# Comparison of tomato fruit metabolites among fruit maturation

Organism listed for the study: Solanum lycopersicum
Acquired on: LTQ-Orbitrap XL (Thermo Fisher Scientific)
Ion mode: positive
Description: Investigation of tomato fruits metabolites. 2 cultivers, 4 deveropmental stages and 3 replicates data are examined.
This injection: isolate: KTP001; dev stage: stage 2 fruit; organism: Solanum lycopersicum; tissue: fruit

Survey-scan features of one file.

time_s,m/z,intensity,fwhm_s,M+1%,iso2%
5888,119.014,4.0e4,28,-,-
5889,131.930,5.5e4,30,-,-
5889,111.968,5.1e4,16,-,-
5891,247.943,8.4e4,47,-,-
5891,110.522,5.0e4,27,-,-
5891,192.061,4.5e4,48,-,-
5891,150.020,3.2e4,38,-,-
5893,199.274,8.7e4,21,-,-
5893,327.082,5.1e4,14,-,-
5893,199.975,4.9e4,17,-,-
5894,327.088,5.5e4,19,-,-
5894,578.460,3.6e4,10,-,-
5894,578.594,3.3e4,14,-,-
5898,199.277,7.0e4,9,-,-
5899,578.447,3.2e4,14,-,-
5901,173.030,9.8e4,62,-,-
5901,578.415,3.4e4,7,-,-
5905,578.707,3.6e4,12,-,-
5905,578.583,3.1e4,12,-,-
5906,176.013,9.7e4,81,-,-
5906,150.014,7.3e4,74,-,-
5906,199.029,6.7e4,67,-,-
5908,171.035,6.6e4,44,-,-
5908,327.076,3.2e4,9,-,-
5908,145.035,3.1e4,65,-,-
5910,148.019,3.6e4,43,-,-
5912,130.008,2.0e5,75,-,-
5912,178.009,3.2e4,62,-,-
5913,235.177,1.2e5,11,-,-
5913,178.086,4.5e4,50,-,-
5915,327.053,5.2e4,16,-,-
5915,166.086,3.3e4,69,-,-
5919,199.275,7.8e4,16,-,-
5919,235.184,6.6e4,25,-,-
5919,327.062,5.8e4,23,-,-
5919,577.972,4.7e4,7,-,-
5923,200.996,6.3e4,88,-,-
5924,327.069,5.9e4,7,-,-
5924,578.340,4.3e4,35,-,-
5924,578.372,4.0e4,11,-,-
5924,215.013,4.0e4,49,-,-
5924,578.354,3.4e4,29,-,-
5928,327.077,6.6e4,15,-,-
5928,578.169,4.7e4,11,-,-
5928,139.075,4.3e4,80,-,-
5932,578.278,5.4e4,16,-,-
5932,578.235,3.7e4,25,-,-
5933,122.096,2.6e5,87,-,-
5933,239.995,5.4e4,76,-,-
5935,199.277,7.4e4,29,-,-
5937,110.060,8.5e4,13,-,-
5937,327.060,4.7e4,13,-,-
5943,578.311,4.2e4,16,-,-
5946,578.250,4.1e4,35,-,-
5946,578.323,3.5e4,33,-,-
5946,578.212,3.4e4,24,-,-
5948,327.052,4.7e4,11,-,-
5952,578.233,5.2e4,11,-,-
5952,198.479,3.7e4,18,-,-
5952,578.193,3.3e4,37,-,-
5954,327.057,6.2e4,15,-,-
5957,235.175,5.1e4,13,-,-
5957,578.014,4.3e4,11,-,-
5957,578.084,3.8e4,35,-,-
5963,235.185,5.0e4,31,-,-
5963,578.004,3.9e4,18,-,-
5965,578.131,3.2e4,15,-,-
5966,578.021,3.3e4,26,-,-
5968,235.176,6.2e4,33,-,-
5970,123.080,1.3e5,94,-,-
5974,199.281,7.9e4,11,-,-
5976,327.064,5.8e4,22,-,-
5978,577.930,3.4e4,20,-,-
5978,577.836,3.2e4,15,-,-
5985,578.061,3.6e4,13,-,-
5992,578.096,5.1e4,7,-,-
